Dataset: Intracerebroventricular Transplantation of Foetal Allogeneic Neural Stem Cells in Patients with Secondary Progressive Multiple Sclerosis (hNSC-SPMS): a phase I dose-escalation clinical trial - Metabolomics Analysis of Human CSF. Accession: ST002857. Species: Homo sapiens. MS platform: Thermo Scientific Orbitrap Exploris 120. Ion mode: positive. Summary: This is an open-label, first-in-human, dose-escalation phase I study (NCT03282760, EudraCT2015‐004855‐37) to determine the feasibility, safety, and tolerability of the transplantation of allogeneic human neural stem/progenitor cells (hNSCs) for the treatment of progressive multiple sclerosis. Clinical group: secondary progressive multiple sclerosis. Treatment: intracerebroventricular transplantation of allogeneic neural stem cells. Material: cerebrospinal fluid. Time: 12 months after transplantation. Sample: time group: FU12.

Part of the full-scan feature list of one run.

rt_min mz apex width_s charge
0.03 138.480 1.5e5 5 -
0.04 89.008 4.3e5 11 -
0.04 89.011 1.0e5 3 -
0.04 125.964 7.0e4 10 -
0.04 277.860 5.6e4 8 -
0.04 119.014 4.4e4 8 -
0.05 110.522 6.9e5 9 -
0.05 115.964 3.7e5 2 -
0.05 143.959 1.9e5 1 -
0.05 101.012 1.6e5 2 -
0.05 105.016 1.4e5 6 -
0.05 286.892 5.9e4 5 -
0.05 197.001 5.5e4 8 -
0.05 72.937 5.5e4 4 -
0.05 282.883 5.2e4 3 -
0.05 135.970 4.2e4 5 -
0.05 126.972 4.0e5 7 -
0.05 200.000 2.1e5 8 -
0.05 285.893 1.6e5 5 -
0.05 247.468 5.9e4 4 -
0.05 297.038 5.7e4 2 -
0.05 318.792 4.3e4 1 -
0.05 67.996 4.3e4 1 -
0.06 306.895 7.4e4 3 -
0.06 78.500 7.0e4 3 -
0.06 163.984 6.8e4 4 -
0.06 247.943 6.5e4 4 -
0.06 448.117 5.8e4 3 -
0.06 145.986 5.1e4 12 -
0.06 318.908 5.0e4 7 -
0.06 224.465 4.9e4 4 -
0.06 167.999 2.9e5 6 -
0.06 305.899 2.9e5 5 -
0.06 156.991 2.0e5 24 -
0.06 328.915 2.0e5 5 -
0.06 149.988 1.1e5 5 -
0.06 173.985 7.3e4 6 -
0.06 127.972 5.9e4 6 -
0.06 132.975 5.6e4 14 -
0.06 503.158 5.3e4 9 -
0.06 295.883 4.3e4 6 -
0.06 141.015 4.3e4 5 -
0.07 119.029 1.4e5 2 -
0.07 259.029 8.7e4 5 -
0.07 114.022 5.2e4 6 -
0.07 119.536 4.5e4 2 -
0.07 184.989 4.5e4 4 -
0.07 98.060 4.4e4 2 -
0.07 156.102 4.2e4 4 -
0.07 180.990 4.6e5 9 1
0.07 143.959 2.5e5 5 -
0.07 78.999 1.6e5 5 -
0.07 87.506 9.4e4 7 -
0.07 119.517 6.1e4 9 -
0.07 183.982 5.9e4 9 -
0.08 115.964 3.6e5 9 -
0.08 157.974 2.1e5 6 -
0.08 113.030 8.5e4 4 -
0.08 102.128 7.4e4 34 -
0.08 110.542 6.8e4 13 -
0.08 221.994 5.0e4 4 -
0.08 196.994 5.0e4 7 -
0.08 264.873 1.0e5 4 -
0.08 77.500 7.0e4 9 -
0.08 582.208 6.4e4 5 -
0.08 275.889 4.8e4 2 -
0.08 270.887 4.2e4 8 -
0.08 161.969 1.4e5 1 -
0.08 74.060 5.4e4 8 -
0.08 85.029 4.7e4 21 -
0.08 98.502 4.6e4 4 -
0.09 466.817 7.3e4 8 -
0.09 109.101 4.5e4 4 -
0.09 115.017 4.4e4 9 -
0.10 68.993 7.0e5 1 -
0.10 112.520 9.0e4 21 -
0.10 122.068 4.9e4 29 -
0.10 119.029 1.3e5 2 -
0.10 183.102 4.8e4 17 -
0.11 390.112 4.3e4 10 -
0.11 243.196 5.0e4 31 -
0.12 467.801 8.8e4 13 -
0.12 68.993 6.6e5 2 -
0.12 485.812 1.0e5 10 -
0.12 243.159 5.0e4 14 -
0.12 448.118 4.6e4 2 -
0.12 669.175 5.7e4 22 -
0.12 170.081 5.2e4 9 -
0.12 746.155 4.3e4 6 -
0.13 101.012 1.5e5 6 -
0.13 289.889 4.4e4 2 -
0.13 484.828 4.3e4 14 -
0.14 113.029 5.6e4 4 -
0.15 191.962 4.7e4 7 -
0.16 107.020 1.8e5 6 -
0.16 78.999 1.5e5 4 -
0.16 143.959 1.4e5 2 -
0.17 249.593 4.7e4 8 -
0.18 153.127 4.9e4 32 -
0.18 375.095 4.5e4 8 -
0.18 68.993 5.3e5 5 -
0.19 78.500 4.5e4 3 -
0.20 101.012 1.2e5 5 -
0.20 111.530 5.2e4 9 -
0.20 140.071 4.4e4 23 -
0.21 119.029 7.5e4 2 -
0.21 69.994 4.7e4 13 -
0.21 113.030 4.9e4 6 -
0.21 311.222 4.9e4 31 -
0.22 114.017 4.3e4 5 -
0.23 98.016 8.1e4 18 -
0.23 252.886 4.6e4 6 -
0.23 255.376 9.2e4 11 -
0.24 119.029 8.9e4 2 -
0.24 285.206 4.8e4 30 -
0.24 115.964 2.9e5 21 -
0.24 392.091 4.6e4 9 -
0.25 101.012 1.2e5 1 -
0.25 292.376 1.4e5 14 -
0.25 143.959 1.4e5 4 -
0.26 109.101 4.5e4 28 -
0.26 119.029 9.7e4 2 -
0.26 266.884 9.0e4 11 -
0.26 294.863 4.6e4 29 -
0.27 275.889 1.0e5 24 -
0.27 186.993 6.9e4 27 -
0.27 87.505 4.9e4 6 -
0.27 390.112 4.3e4 3 -
0.27 111.044 4.3e4 15 -
0.28 68.993 5.0e5 15 -
0.28 73.065 4.9e4 9 -
0.28 187.959 4.8e4 2 -
0.29 101.012 1.3e5 5 -
0.30 100.014 2.8e5 18 -
0.30 102.092 4.7e4 26 -
0.30 149.956 1.6e5 24 -
0.30 78.500 4.3e4 3 -
0.31 303.884 1.4e5 25 -
0.31 119.029 7.6e4 3 -
0.31 448.117 4.5e4 20 -
0.33 508.189 4.9e4 15 -
0.33 163.940 4.7e4 18 -
0.33 219.211 4.7e4 6 -
0.34 177.967 4.8e4 25 -
0.34 104.071 5.0e4 33 -
0.35 87.506 5.6e4 5 -
0.35 101.012 1.3e5 5 -
0.35 113.030 5.0e4 5 -
0.37 119.029 6.3e4 2 -
0.37 114.091 5.0e4 20 -
0.37 298.246 5.0e4 31 -
0.37 74.060 4.2e4 6 -
0.39 119.029 8.1e4 1 -
0.39 119.090 4.9e4 30 -
0.40 90.507 7.6e5 10 -
0.41 159.965 1.0e5 28 -
0.41 119.029 9.3e4 5 -
0.41 114.017 4.7e4 11 -
0.42 143.959 1.3e5 19 -
0.42 236.939 4.9e4 22 -
0.43 112.528 4.8e5 5 -
0.43 101.012 9.6e4 2 -
0.43 225.221 4.4e4 17 -
0.44 87.506 5.9e4 3 -
0.44 239.201 4.4e4 19 -
0.45 184.986 5.7e5 13 -
0.45 154.044 4.8e4 29 -
0.46 449.294 5.6e4 27 -
0.46 100.112 4.9e4 30 -
0.46 113.071 4.4e4 33 -
0.47 89.011 5.1e4 1 -
0.48 101.012 9.6e4 7 -
0.48 365.194 5.3e4 28 -
0.49 333.291 4.8e4 25 -
0.49 127.075 4.4e4 8 -
0.49 156.066 4.3e4 9 -
0.50 112.520 6.6e4 8 -
0.51 132.066 4.9e4 29 -
0.51 155.993 7.7e4 4 -
0.52 119.029 6.8e4 2 -
0.52 224.128 5.0e4 7 -
0.53 342.308 4.4e4 25 -
0.53 87.505 5.0e4 2 -
0.53 116.053 4.4e4 21 -
0.54 119.029 6.9e4 1 -
0.54 73.065 4.5e4 15 -
0.55 98.016 6.5e4 7 -
0.55 87.092 5.0e4 26 -
0.56 119.029 9.3e4 2 -
0.56 127.039 3.6e5 5 1
0.56 100.513 5.5e4 7 -
0.57 112.528 4.9e5 5 -
0.57 101.012 8.9e4 2 -
0.57 87.506 5.0e4 2 -
0.57 318.887 4.4e4 6 -
0.57 68.993 4.9e5 5 -
0.57 149.953 4.6e5 3 -
0.57 155.993 6.4e4 4 -
0.57 152.951 5.0e4 14 -
0.58 285.894 4.7e4 5 -
0.58 129.020 2.5e5 1 -
0.59 143.996 2.3e5 1 -
0.59 134.989 1.8e5 2 -
0.59 271.916 1.3e5 1 -
0.59 274.945 1.2e5 2 -
0.59 92.522 1.1e5 2 -
0.59 167.013 5.8e5 2 -
0.59 232.923 1.9e5 1 -
0.59 110.542 1.6e5 2 -
0.59 104.542 1.5e5 2 -
0.59 125.040 1.4e5 2 -
0.59 253.944 1.4e5 2 -
0.59 146.497 1.3e5 2 -
0.59 341.924 1.1e5 2 -
0.60 273.950 7.1e5 2 -
0.60 103.053 6.8e5 2 -
0.60 168.051 6.4e5 2 1
0.60 97.552 6.2e5 2 -
0.60 82.039 4.9e5 2 -
0.60 239.967 4.8e5 2 -
0.60 296.966 4.6e5 2 -
0.60 143.997 4.3e5 1 -
0.60 280.063 3.5e5 2 2
0.60 103.548 3.5e5 2 -
0.60 91.028 3.3e5 2 -
0.60 95.546 3.0e5 2 -
0.60 99.531 2.9e5 2 -
0.60 284.021 2.8e5 2 -
0.60 317.072 2.6e5 2 -
0.60 119.014 2.6e5 2 -
0.60 107.040 2.4e5 2 -
0.60 233.618 2.3e5 2 -
0.60 75.032 2.3e5 2 -
0.60 87.534 2.0e5 2 -
0.60 284.080 1.8e5 2 -
0.60 134.045 1.7e5 2 -
0.60 92.541 1.7e5 2 -
0.60 84.960 1.6e5 2 -
0.60 80.034 1.6e5 2 -
0.60 90.045 1.5e5 2 -
0.60 143.959 1.4e5 3 -
0.60 263.003 1.4e5 2 -
0.60 270.031 1.2e5 2 -
0.60 275.947 1.1e5 2 -
0.60 111.061 1.1e5 2 -
0.60 318.909 1.1e5 2 -
0.60 221.618 1.0e5 2 -
0.60 114.559 9.7e4 2 -
0.60 269.011 8.5e4 2 -
0.60 232.173 7.7e4 2 -
0.60 99.044 7.2e4 3 -
0.60 95.543 6.5e4 1 -
0.60 218.984 6.6e5 2 1
0.60 103.055 6.0e5 2 -
0.60 224.990 5.3e5 2 -
0.60 261.005 3.8e5 2 -
0.60 97.053 3.6e5 2 -
0.60 118.035 3.6e5 2 -
0.60 242.623 3.0e5 2 -
0.60 218.157 3.0e5 3 -
0.60 93.039 2.9e5 3 -
0.60 257.977 2.7e5 2 -
0.60 84.034 2.5e5 2 -
0.60 164.067 2.3e5 1 -
0.60 142.035 2.2e5 2 -
0.60 243.054 2.2e5 2 -
0.60 103.561 2.0e5 2 -
0.60 172.045 1.9e5 2 -
0.60 400.939 1.8e5 2 -
0.60 88.023 1.7e5 2 -
0.60 76.039 1.7e5 2 -
0.60 424.956 1.6e5 2 -
0.60 318.071 1.5e5 2 -
0.60 245.995 1.4e5 2 -
0.60 311.972 1.3e5 2 -
0.60 216.951 1.3e5 2 -
0.60 103.051 1.3e5 2 -
0.60 172.039 1.3e5 2 -
0.60 284.581 1.2e5 2 -
0.60 90.047 1.2e5 2 -
0.60 425.952 1.2e5 2 -
0.60 174.025 1.1e5 2 -
0.60 382.929 1.1e5 2 -
0.60 177.051 1.1e5 2 -
0.60 355.980 1.0e5 2 -
0.60 86.044 9.5e4 2 -
0.60 283.026 9.0e4 2 -
0.60 206.044 8.1e4 1 -
0.60 476.322 8.0e4 2 -
0.60 340.917 7.9e4 1 -
0.60 368.156 7.4e4 1 -
0.60 284.028 6.9e4 2 -
0.60 177.024 6.7e4 1 -
0.60 258.963 6.7e4 1 -
0.60 245.947 6.4e4 1 -
0.60 201.974 5.6e4 2 -
0.60 115.050 5.5e4 3 -
0.61 170.041 6.7e5 2 -
0.61 103.053 6.6e5 2 -
0.61 124.041 6.4e5 2 -
0.61 139.527 4.7e5 2 -
0.61 98.035 3.5e5 2 -
0.61 156.051 2.9e5 2 -
0.61 97.055 2.8e5 2 -
0.61 286.026 2.3e5 2 -
0.61 165.051 2.3e5 2 -
0.61 91.545 2.1e5 2 -
0.61 182.962 2.0e5 2 -
0.61 282.031 2.0e5 2 -
0.61 281.062 1.9e5 2 -
0.61 92.540 1.7e5 2 -
0.61 250.961 1.7e5 2 -
0.61 195.062 1.6e5 6 -
0.61 78.037 1.6e5 2 -
0.61 402.936 1.5e5 2 -
0.61 471.208 1.5e5 2 -
0.61 354.082 1.4e5 2 -
0.61 260.010 1.4e5 2 -
0.61 113.040 1.3e5 2 -
0.61 149.597 1.2e5 2 -
0.61 262.007 1.2e5 2 -
0.61 286.019 1.1e5 2 -
0.61 242.995 1.1e5 2 -
0.61 337.969 1.1e5 2 -
0.61 285.022 1.1e5 2 -
0.61 310.975 1.0e5 2 -
0.61 246.945 8.4e4 3 -
0.61 184.045 8.0e4 2 -
0.61 98.053 6.6e4 1 -
0.61 299.964 6.3e4 2 -
0.61 257.940 5.9e4 2 -
0.61 103.552 6.0e5 2 -
0.61 85.045 5.0e5 2 -
0.61 272.942 4.6e5 2 -
0.61 103.543 3.3e5 3 -
0.61 147.025 2.8e5 2 -
0.61 286.958 2.4e5 3 -
0.61 108.073 2.2e5 2 -
0.61 156.014 2.2e5 2 -
0.61 423.955 2.1e5 2 -
0.61 128.520 1.9e5 2 -
0.61 206.649 1.9e5 2 -
0.61 116.587 1.8e5 1 -
0.61 161.030 1.6e5 2 -
0.61 140.056 1.5e5 2 -
0.61 227.944 1.1e5 2 -
0.61 288.956 1.1e5 2 -
0.61 202.971 1.1e5 2 -
0.61 287.959 1.1e5 2 -
0.61 244.052 1.1e5 2 -
0.61 86.993 1.0e5 2 -
0.61 214.913 1.0e5 2 -
0.61 184.961 8.9e4 4 -
0.61 188.128 8.3e4 2 -
0.61 239.016 7.2e4 2 -
0.61 155.502 6.5e4 2 -
0.61 373.105 5.5e4 26 -
0.62 71.531 5.2e5 2 -
0.62 244.947 5.1e5 2 -
0.62 325.089 3.6e5 1 -
0.62 80.532 2.2e5 2 -
0.62 109.561 2.2e5 2 -
0.62 140.526 2.1e5 1 -
0.62 140.028 1.8e5 2 -
0.62 317.573 1.7e5 2 -
0.62 366.099 1.6e5 1 -
0.62 111.558 1.1e5 2 -
0.62 401.940 1.1e5 2 -
0.62 243.125 9.5e4 2 -
0.62 115.039 6.4e4 1 -
0.62 84.045 3.9e5 2 -
0.62 130.086 3.2e5 2 -
0.62 87.081 2.5e5 2 -
0.62 309.974 2.1e5 2 -
0.62 133.097 1.9e5 2 -
0.62 304.969 1.1e5 2 -
0.62 404.923 4.6e5 1 -
0.62 156.077 3.3e5 3 -
0.62 405.924 2.1e5 1 -
0.62 406.920 1.5e5 1 -
0.63 140.068 5.9e5 3 -
0.63 291.976 5.2e5 1 -
0.63 320.935 4.2e5 2 -
0.63 250.950 3.8e5 1 -
0.63 472.911 3.0e5 1 -
0.63 269.961 2.8e5 1 -
0.63 608.886 2.7e5 1 -
0.63 270.958 2.7e5 1 -
0.63 426.917 2.0e5 1 -
0.63 290.942 1.5e5 1 -
0.63 522.900 7.8e5 2 1
0.63 590.887 7.4e5 2 1
0.63 205.958 4.2e5 2 -
0.63 304.894 3.6e5 3 -
0.63 817.345 3.1e5 1 -
0.63 728.860 1.8e5 1 -
0.63 358.930 1.7e5 2 -
0.63 372.882 1.6e5 1 -
0.63 494.905 1.4e5 1 -
0.63 236.907 1.3e5 1 -
